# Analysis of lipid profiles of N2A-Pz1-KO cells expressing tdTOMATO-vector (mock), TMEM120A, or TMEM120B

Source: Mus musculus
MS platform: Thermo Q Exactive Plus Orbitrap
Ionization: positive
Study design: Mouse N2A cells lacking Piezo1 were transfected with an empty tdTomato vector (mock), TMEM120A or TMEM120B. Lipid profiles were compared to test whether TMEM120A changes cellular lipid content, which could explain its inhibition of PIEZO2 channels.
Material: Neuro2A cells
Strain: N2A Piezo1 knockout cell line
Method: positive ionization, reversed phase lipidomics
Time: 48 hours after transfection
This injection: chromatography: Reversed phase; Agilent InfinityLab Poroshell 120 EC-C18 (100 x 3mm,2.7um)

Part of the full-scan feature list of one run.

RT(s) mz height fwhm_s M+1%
560 509.331 2.9e5 8 -
560 344.243 2.7e5 11 -
561 424.363 1.5e6 12 -
561 299.258 7.4e5 34 -
561 592.337 5.2e5 17 -
561 394.352 5.2e5 21 28
561 574.453 5.2e5 12 30
561 399.358 4.9e5 11 26
561 314.341 4.2e5 14 -
561 588.469 3.1e5 11 -
562 658.509 1.3e6 17 38
562 326.268 8.3e5 15 26
562 227.077 2.5e5 16 -
562 331.224 2.1e5 17 -
562 398.274 1.6e5 11 -
562 468.345 3.4e5 14 -
562 1005.592 2.0e5 7 -
562 342.308 1.8e5 18 -
562 429.318 1.6e5 15 -
562 421.340 1.6e5 9 -
563 425.366 3.6e5 17 -
563 997.624 2.9e5 7 63
563 478.324 2.7e5 7 -
563 1019.606 2.4e5 6 87
563 973.624 2.0e5 8 -
563 593.340 1.8e5 16 -
563 603.298 1.8e5 11 -
564 534.295 1.0e6 13 31
564 522.373 5.3e5 11 -
564 321.206 1.6e5 12 -
564 532.406 1.5e5 23 -
565 991.671 1.5e6 7 52
565 1013.653 6.2e5 6 47
565 397.271 5.5e5 17 -
565 554.392 3.3e5 6 -
565 999.639 3.1e5 6 49
565 1066.687 2.3e5 5 -
565 597.459 2.1e5 12 -
565 250.214 2.0e5 15 -
565 300.261 1.9e5 25 -
565 505.345 1.6e5 9 -
566 614.483 1.7e6 17 35
566 1039.669 9.0e5 5 59
566 522.334 8.5e5 9 -
566 623.316 7.8e5 12 38
566 341.305 7.8e5 26 -
566 600.323 3.2e5 12 -
566 618.360 3.0e5 12 -
566 652.417 2.4e5 19 -
566 442.295 2.3e5 12 -
566 594.376 1.9e5 16 -
566 477.358 1.8e5 7 -
566 677.537 1.6e5 12 -
566 531.317 1.6e5 15 -
567 522.338 8.8e5 7 -
567 531.329 3.8e5 9 -
567 610.279 3.4e5 11 -
567 336.325 3.1e5 17 -
567 1045.621 2.6e5 9 63
567 882.581 2.3e5 11 -
567 610.334 1.7e5 10 -
568 380.336 1.3e6 13 26
568 492.323 9.4e5 12 34
568 293.247 5.6e5 17 33
568 372.216 3.4e5 13 -
568 563.404 2.4e5 13 -
568 450.415 1.8e5 14 -
568 576.417 5.4e5 13 -
568 476.300 5.3e5 12 -
568 603.340 3.8e5 14 -
568 233.153 2.8e5 15 -
568 464.430 2.8e5 16 -
568 496.307 2.1e5 8 -
568 589.347 1.8e5 7 -
569 361.234 6.3e5 10 -
569 496.355 3.9e5 14 -
569 355.190 2.5e5 10 -
569 531.830 2.4e5 7 -
569 892.655 2.4e5 7 -
569 478.326 2.3e5 12 -
569 333.299 2.2e5 21 -
569 414.357 1.9e5 29 -
569 544.838 1.9e5 18 -
569 576.329 1.7e5 19 -
570 550.290 1.1e6 22 41
570 562.401 6.2e5 12 -
570 548.295 5.7e5 11 37
570 353.264 3.3e5 13 -
570 363.310 2.4e5 15 -
570 649.506 2.1e5 16 -
570 391.130 2.0e5 13 -
570 255.964 2.0e5 6 -
570 724.475 1.8e5 29 -
570 653.999 1.6e5 9 -
571 663.522 3.3e5 11 52
571 344.352 2.7e5 14 -
571 373.271 2.1e5 12 -
571 426.263 2.1e5 15 -
571 369.383 1.9e5 12 -
571 423.286 1.8e5 21 -
572 398.232 1.2e6 12 26
572 350.326 5.9e5 22 21
572 588.344 4.8e5 12 -
572 281.247 4.8e5 25 -
572 474.395 3.7e5 13 -
572 848.629 3.7e5 8 48
572 549.355 3.2e5 15 -
572 556.323 2.9e5 21 -
572 577.420 2.4e5 11 -
572 608.391 2.3e5 18 -
572 634.407 2.2e5 12 -
572 386.362 2.0e5 55 -
572 540.329 1.9e5 14 -
572 1080.634 1.8e5 5 -
572 383.140 1.7e5 11 -
572 253.252 1.7e5 31 -
572 286.245 1.6e5 25 -
572 622.482 1.6e5 4 -
572 485.503 1.6e5 12 -
572 440.279 9.7e5 13 -
572 975.640 5.0e5 8 48
572 316.284 4.9e5 14 -
572 997.622 4.9e5 7 43
572 231.138 4.8e5 11 -
572 336.289 1.8e5 7 -
572 1029.590 1.7e5 8 -
572 396.347 1.7e5 26 -
572 362.238 1.7e5 8 -
573 287.236 6.4e5 10 33
573 1007.609 4.4e5 7 65
573 534.355 3.0e5 12 39
573 354.258 2.7e5 17 -
573 1005.614 2.5e5 6 40
573 420.404 2.4e5 21 -
573 842.587 2.3e5 15 -
573 357.216 1.9e5 15 -
573 507.317 1.7e5 18 -
574 352.261 8.2e5 12 -
574 480.326 6.5e5 9 -
574 480.289 5.7e5 5 -
574 368.315 4.2e5 12 -
574 278.247 3.3e5 14 -
574 553.332 2.3e5 22 -
574 594.248 2.2e5 12 -
574 388.393 2.1e5 10 -
574 460.326 2.0e5 7 -
574 792.462 1.9e5 20 -
574 319.263 1.8e5 12 -
574 269.226 1.8e5 12 -
574 433.332 1.6e5 8 -
574 407.283 1.6e5 24 -
575 336.310 1.3e6 11 19
575 666.433 8.2e5 15 47
575 527.434 5.7e5 17 -
575 341.266 4.0e5 11 -
575 406.388 3.9e5 12 -
575 267.231 3.6e5 12 -
575 363.289 3.3e5 10 -
575 636.295 2.6e5 20 -
575 441.282 2.6e5 12 -
575 1006.594 1.8e5 7 -
576 522.375 1.1e6 18 -
576 319.284 6.0e5 12 20
576 513.319 5.7e5 12 27
576 804.603 4.9e5 11 46
576 627.350 3.9e5 17 -
576 626.340 3.8e5 15 -
576 771.484 3.6e5 22 -
576 550.374 3.1e5 7 -
576 504.336 3.1e5 8 -
576 444.404 2.8e5 14 -
576 242.247 2.2e5 31 -
576 494.360 1.9e5 13 -
576 1048.640 1.7e5 11 -
576 1071.637 1.6e5 11 -
577 1050.746 5.8e5 6 58
577 289.273 5.2e5 18 -
577 688.415 4.1e5 9 29
577 580.407 4.1e5 14 -
577 544.315 2.7e5 12 -
577 756.465 1.6e5 27 -
577 505.268 1.6e5 7 -
577 1065.684 9.1e5 7 63
577 668.449 7.7e5 13 37
577 363.171 6.9e5 12 23
577 609.339 3.8e5 13 -
577 570.471 3.4e5 12 39
577 495.308 2.4e5 13 -
577 665.485 2.4e5 7 -
577 629.314 1.9e5 23 -
577 309.242 1.6e5 12 -
578 528.392 1.5e6 13 -
578 285.242 6.7e5 35 -
578 465.295 5.7e5 11 -
578 306.300 4.3e5 21 -
578 320.279 4.3e5 12 -
578 1025.655 3.8e5 10 77
578 1047.637 3.3e5 16 -
578 623.475 2.5e5 17 -
578 464.358 2.1e5 12 -
